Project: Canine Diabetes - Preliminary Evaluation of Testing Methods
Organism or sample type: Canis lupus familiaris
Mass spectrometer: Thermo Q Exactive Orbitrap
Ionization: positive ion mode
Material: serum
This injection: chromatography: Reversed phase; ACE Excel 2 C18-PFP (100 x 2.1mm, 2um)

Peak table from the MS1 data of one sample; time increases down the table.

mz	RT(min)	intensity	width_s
422.3102	10.58	2.5e5	4
193.9733	10.58	1.9e5	84
99.0138	10.58	1.8e5	5
405.2839	10.59	3.3e5	4
242.6321	10.59	2.7e5	4
235.1299	10.59	1.5e5	4
323.1456	10.59	1.5e5	5
222.1188	10.59	1.4e5	3
213.1480	10.59	1.4e5	4
230.1744	10.59	1.3e5	4
195.1375	10.59	7.8e4	8
209.1530	10.62	1.7e5	4
347.2210	10.63	1.5e5	4
90.5068	10.64	5.5e5	17
83.5169	10.64	1.8e5	9
155.1427	10.64	1.8e5	13
123.0488	10.66	8.1e5	259
238.1433	10.66	7.5e4	3
237.0864	10.67	8.5e5	3
199.1800	10.67	2.7e5	3
215.1273	10.67	8.3e4	5
214.1796	10.68	2.1e5	14
256.1073	10.68	2.0e5	3
167.0700	10.68	1.8e5	3
210.1848	10.70	4.1e5	3
236.1616	10.70	2.4e5	13
89.0081	10.70	1.9e5	7
295.1528	10.70	1.8e5	3
218.1535	10.73	1.7e5	4
99.0138	10.73	1.6e5	9
73.5316	10.73	1.3e5	4
92.5223	10.74	3.0e5	20
558.4203	10.74	2.2e5	6
246.1245	10.75	1.8e5	3
102.0626	10.75	1.8e5	6
398.3105	10.75	1.1e5	9
442.3370	10.75	8.8e4	11
216.6061	10.76	3.6e5	3
317.2102	10.76	3.1e5	4
393.2237	10.76	1.4e5	4
225.6112	10.76	1.3e5	3
82.5371	10.78	2.6e5	5
311.1457	10.78	1.0e5	3
327.1406	10.80	1.5e5	4
82.0221	10.81	4.8e5	13
500.3035	10.81	3.0e5	4
83.5169	10.81	1.8e5	10
166.0861	10.81	1.4e5	3
73.5316	10.81	1.1e5	6
339.1406	10.81	9.4e4	13
90.5068	10.84	6.1e5	11
187.1259	10.87	5.6e5	3
427.2655	10.87	9.0e4	5
203.1206	10.87	8.1e4	3
158.0809	10.88	9.6e5	3
169.0624	10.88	8.0e5	4
112.0755	10.88	4.6e5	3
148.5492	10.88	3.2e5	3
86.0963	10.88	2.9e5	3
147.5695	10.88	2.4e5	3
199.1073	10.88	2.1e5	3
467.0940	10.88	1.7e5	3
311.1269	10.88	1.7e5	3
127.0563	10.88	1.7e5	3
352.1535	10.88	1.7e5	3
276.1175	10.88	1.5e5	3
134.5405	10.88	1.4e5	3
296.0910	10.88	1.3e5	3
136.0616	10.88	1.1e5	4
255.0647	10.88	1.0e5	3
155.0537	10.88	7.2e4	3
202.2161	10.89	1.2e5	3
369.1891	10.89	8.5e4	6
82.0221	10.91	4.4e5	7
261.1091	10.91	3.7e5	4
73.5316	10.91	1.4e5	6
171.1377	10.91	8.1e4	7
163.0750	10.92	8.0e4	5
269.1377	10.93	8.4e5	3
205.6138	10.95	7.5e5	3
313.2365	10.95	6.7e5	3
275.6438	10.95	3.1e5	6
348.2737	10.95	1.8e5	3
139.1115	10.95	1.3e5	9
213.6000	10.95	1.3e5	3
235.1133	10.95	1.2e5	3
163.1114	10.95	1.1e5	4
185.1530	10.95	1.0e5	8
296.1569	10.95	9.3e4	6
534.3152	10.95	8.7e4	5
102.0066	10.96	2.9e5	32
83.5168	10.96	1.9e5	4
99.0138	10.96	1.4e5	28
82.0191	10.96	1.2e5	5
371.2397	10.97	1.2e5	5
89.0081	10.99	2.1e5	8
366.2843	10.99	1.6e5	5
104.1068	11.00	6.3e5	6
91.5045	11.00	2.9e5	37
253.1043	11.00	1.5e5	3
387.2730	11.00	1.4e5	5
223.1146	11.02	9.3e4	5
261.1091	11.04	6.8e5	4
92.5223	11.04	2.6e5	60
89.0081	11.04	2.2e5	7
239.1272	11.04	1.7e5	4
163.0749	11.04	7.9e4	5
163.0387	11.05	2.6e5	3
195.0648	11.05	1.3e5	4
313.2365	11.06	8.6e5	3
192.1379	11.06	7.3e5	3
205.6139	11.06	7.2e5	3
405.2838	11.06	5.9e5	4
295.2261	11.06	5.9e5	3
348.2737	11.06	3.6e5	3
327.1405	11.06	3.1e5	4
185.1164	11.06	1.9e5	4
385.1828	11.06	1.0e5	4
391.2833	11.06	7.8e4	36
322.1853	11.06	7.4e4	3
88.0757	11.08	2.5e5	210
195.1740	11.08	2.5e5	4
222.1190	11.08	2.2e5	5
213.6001	11.08	1.2e5	3
177.1635	11.08	1.1e5	3
91.5044	11.09	3.0e5	5
616.4627	11.09	1.7e5	6
199.1688	11.09	1.3e5	4
111.0551	11.11	7.8e4	70
89.5067	11.12	9.1e5	12
82.5371	11.12	2.7e5	27
500.3792	11.13	1.4e5	11
73.5316	11.13	1.2e5	3
135.0802	11.13	1.0e5	4
107.0490	11.13	8.7e4	3
253.0813	11.14	4.8e5	3
89.0081	11.14	2.4e5	8
209.0917	11.14	2.4e5	3
311.1458	11.14	1.3e5	3
131.5523	11.14	9.7e4	146
172.1693	11.14	9.6e4	4
385.1823	11.14	7.8e4	3
82.0221	11.16	4.2e5	8
181.0404	11.16	2.0e5	4
157.1222	11.16	2.0e5	8
223.0632	11.16	1.0e5	4
456.3525	11.17	1.9e5	9
79.0178	11.17	1.3e5	9
134.0446	11.18	4.9e5	3
196.0965	11.18	2.7e5	4
293.1718	11.18	1.2e5	4
178.0344	11.18	1.1e5	3
91.5045	11.19	3.6e5	11
155.1064	11.19	2.0e5	6
73.5316	11.20	1.3e5	7
159.0915	11.22	1.2e5	3
183.1376	11.22	1.0e5	8
412.3259	11.23	2.1e5	7
79.0178	11.23	1.6e5	38
211.1324	11.23	1.0e5	4
442.3179	11.23	7.6e4	8
420.3058	11.24	9.8e4	8
398.2921	11.24	7.9e4	10
215.1637	11.26	3.3e5	4
168.0855	11.26	1.2e5	4
197.1532	11.27	1.6e5	5
84.0575	11.27	7.9e4	3
268.1876	11.28	4.3e5	17
175.1032	11.28	7.5e4	11
70.0125	11.30	5.0e5	16
134.0446	11.30	4.0e5	3
166.0973	11.30	1.8e5	114
193.1584	11.30	1.6e5	18
178.0343	11.30	8.7e4	3
175.1477	11.30	8.7e4	17
89.5066	11.31	8.9e5	23
82.0221	11.31	3.9e5	10
89.0081	11.31	2.5e5	4
82.5371	11.31	2.3e5	68
266.1510	11.32	2.4e5	16
734.5248	11.32	8.2e4	10
154.0880	11.32	7.5e4	13
211.1688	11.34	2.6e5	17
174.6013	11.35	3.6e5	15
88.0757	11.35	2.5e5	16
99.0138	11.35	1.3e5	33
281.1719	11.35	7.3e4	8
225.1956	11.36	3.5e5	3
646.4736	11.36	1.2e5	9
73.5316	11.36	1.1e5	31
229.1795	11.36	1.1e5	15
690.4988	11.38	8.7e4	10
313.2366	11.38	7.5e4	9
331.2471	11.39	2.1e5	5
181.1219	11.40	2.4e5	4
151.0349	11.41	2.6e5	30
273.2530	11.41	2.5e5	18
259.2373	11.41	2.1e5	16
149.0233	11.41	1.2e5	3
515.3658	11.41	1.1e5	10
223.0960	11.41	8.5e4	3
164.0600	11.43	7.0e5	3
154.0335	11.43	4.5e5	3
186.0547	11.43	4.1e5	3
173.0461	11.43	3.4e5	3
152.5328	11.43	2.8e5	3
149.0594	11.43	2.3e5	3
151.5327	11.43	2.2e5	3
376.2012	11.43	2.1e5	4
103.0539	11.43	2.1e5	3
386.1378	11.43	1.9e5	4
145.5300	11.43	1.9e5	4
171.1375	11.43	1.9e5	8
172.0453	11.43	1.8e5	3
131.0491	11.43	1.8e5	3
345.1107	11.43	1.7e5	3
602.4479	11.43	1.6e5	10
144.0484	11.43	1.5e5	3
330.0750	11.43	1.3e5	3
144.5633	11.43	1.3e5	3
193.5726	11.43	1.3e5	3
167.5376	11.43	1.2e5	3
350.0898	11.43	1.2e5	3
152.5519	11.43	8.5e4	3
98.0964	11.43	7.6e4	4
261.0309	11.43	7.4e4	3
84.0637	11.44	7.0e5	16
248.5543	11.44	1.9e5	3
84.0575	11.44	1.4e5	5
674.5048	11.44	1.1e5	6
118.0650	11.44	9.9e4	4
111.0550	11.44	9.5e4	76
353.2294	11.44	7.9e4	7
163.0520	11.45	9.5e5	4
130.0648	11.45	9.4e5	3
231.0759	11.45	6.3e5	3
172.0382	11.45	4.9e5	3
301.0745	11.45	3.4e5	4
171.0380	11.45	3.4e5	3
328.0596	11.45	2.8e5	4
146.0598	11.45	2.4e5	4
173.5388	11.45	2.3e5	3
173.0362	11.45	2.2e5	3
132.0805	11.45	1.9e5	3
142.5386	11.45	1.7e5	3
151.5252	11.45	1.5e5	3
304.1410	11.45	1.1e5	3
203.0813	11.45	8.1e4	3
144.0806	11.45	7.7e4	4
384.1221	11.46	1.5e5	3
170.5394	11.46	1.2e5	3
429.2817	11.46	9.5e4	5
172.1692	11.48	3.1e5	3
424.3260	11.48	2.6e5	5
471.3394	11.48	1.6e5	11
493.3526	11.48	1.4e5	12
407.2994	11.48	8.8e4	5
82.0221	11.49	3.8e5	8
89.0081	11.49	2.7e5	10
449.3264	11.49	2.1e5	11
558.4212	11.49	2.1e5	9
440.8132	11.49	8.4e4	8
227.1635	11.50	7.3e4	5
279.1583	11.52	6.1e5	3
165.0907	11.52	3.4e5	4
343.2946	11.52	2.8e5	3
251.1269	11.52	1.3e5	3
427.8148	11.52	9.4e4	12
151.0751	11.53	3.1e5	5
102.0611	11.53	2.3e5	16
103.5318	11.53	7.4e4	41
83.5168	11.54	1.4e5	12
449.8284	11.54	8.6e4	12
169.1583	11.56	3.3e5	5
272.2212	11.56	8.1e4	3
427.3131	11.57	2.2e5	11
73.0642	11.57	1.5e5	3
588.4124	11.57	7.9e4	12
89.0081	11.58	2.4e5	6
418.7993	11.58	8.0e4	11
73.0647	11.59	8.7e5	3
514.3942	11.59	2.6e5	10
311.2186	11.59	2.6e5	4
405.3005	11.59	2.0e5	12
184.6087	11.59	1.5e5	3
566.3999	11.59	1.4e5	10
396.7866	11.59	9.7e4	10
718.4522	11.59	8.4e4	3
792.5675	11.59	7.8e4	11
544.3862	11.61	1.9e5	11
137.1322	11.61	1.1e5	5
407.7776	11.61	7.5e4	11
295.2261	11.63	9.6e5	4
748.5416	11.63	1.5e5	11
169.1220	11.63	1.4e5	8
211.1324	11.63	7.5e4	6
313.2365	11.65	7.4e5	4
226.1270	11.65	2.4e5	5
348.2735	11.65	2.1e5	5
214.6003	11.65	1.1e5	5
213.6002	11.65	9.8e4	4
316.2473	11.65	9.7e4	3
470.3680	11.66	2.8e5	8
522.3741	11.66	2.4e5	9
225.1480	11.66	1.8e5	4
113.0593	11.66	1.6e5	4
185.1162	11.66	1.3e5	5
513.8603	11.66	9.6e4	11
255.1583	11.66	9.1e4	3
348.2007	11.67	5.4e5	3
540.3649	11.67	3.3e5	6
353.1562	11.67	3.0e5	4
89.5066	11.69	8.6e5	6
500.3603	11.69	3.0e5	11
704.5152	11.69	2.1e5	10
289.6595	11.69	9.2e4	6
500.8624	11.73	1.6e5	11
469.8343	11.73	1.5e5	9
491.8471	11.73	1.1e5	11
502.8385	11.73	8.4e4	9
478.3475	11.74	3.6e5	11
104.1068	11.74	3.3e5	8
560.3337	11.74	3.2e5	3
299.6436	11.74	1.5e5	3
639.4470	11.74	1.1e5	10
617.4302	11.74	1.1e5	10
461.3208	11.74	7.9e4	8
660.4889	11.76	2.3e5	10
213.1481	11.77	1.5e5	3
83.5168	11.77	1.4e5	5
480.8255	11.77	9.2e4	11
448.3223	11.77	7.8e4	11
595.4208	11.79	1.7e5	11
304.1747	11.80	6.1e5	3
456.3343	11.80	4.4e5	11
113.0594	11.80	4.3e5	3
447.8208	11.81	1.5e5	10
99.0137	11.81	1.2e5	3
73.5317	11.81	1.0e5	71
89.5067	11.83	9.4e5	8
89.0081	11.83	2.9e5	18
426.3416	11.83	2.2e5	7
458.8120	11.83	1.1e5	8
92.5031	11.83	7.7e4	23
431.2973	11.83	7.4e4	6
434.3211	11.84	4.7e5	12
616.4628	11.84	2.7e5	10
425.8077	11.84	1.7e5	11
436.7989	11.84	1.3e5	12
564.8945	11.84	1.0e5	9
573.4064	11.85	2.7e5	10
209.1532	11.85	1.7e5	4
110.9890	11.85	1.0e5	22
113.0705	11.86	7.9e4	160
84.0638	11.88	3.1e5	10
188.0615	11.88	1.8e5	3
553.8723	11.88	9.6e4	8
417.2940	11.88	8.4e4	11
850.6085	11.88	8.3e4	11
412.3078	11.89	3.2e5	11
551.3945	11.89	2.8e5	12
214.0892	11.89	2.7e5	3
403.7946	11.89	1.3e5	12
542.8813	11.89	1.1e5	11
242.2109	11.89	9.0e4	14
690.4809	11.89	8.7e4	12
521.3702	11.89	8.7e4	12
465.3412	11.89	7.4e4	6
482.3681	11.91	3.4e5	5
223.1688	11.91	8.0e4	7
395.2813	11.91	7.8e4	12
282.2056	11.92	1.6e5	4
806.5832	11.92	1.5e5	10
264.1927	11.92	8.6e4	16
520.8682	11.93	1.5e5	11
412.8096	11.93	1.5e5	11
668.4680	11.93	1.4e5	9
414.7854	11.93	1.2e5	12
177.1271	11.93	1.1e5	4
529.3813	11.95	3.9e5	11
572.4363	11.95	2.9e5	9
646.4547	11.95	1.9e5	12
531.8588	11.95	8.7e4	12
169.1583	11.96	2.1e5	4
510.3488	11.96	9.1e4	9
392.7724	11.96	7.9e4	10
89.0081	11.98	3.1e5	8
498.8549	11.98	1.8e5	8
507.3683	11.99	5.0e5	11
381.7811	11.99	7.6e4	8
82.0221	12.00	3.5e5	58
624.4420	12.00	2.4e5	11
762.5560	12.00	2.1e5	10
487.8330	12.02	1.6e5	10
509.8460	12.02	1.3e5	9
468.3282	12.02	1.0e5	10
490.3412	12.02	8.9e4	8
615.9278	12.02	8.6e4	11
602.4283	12.03	3.1e5	11
500.3555	12.03	1.0e5	11
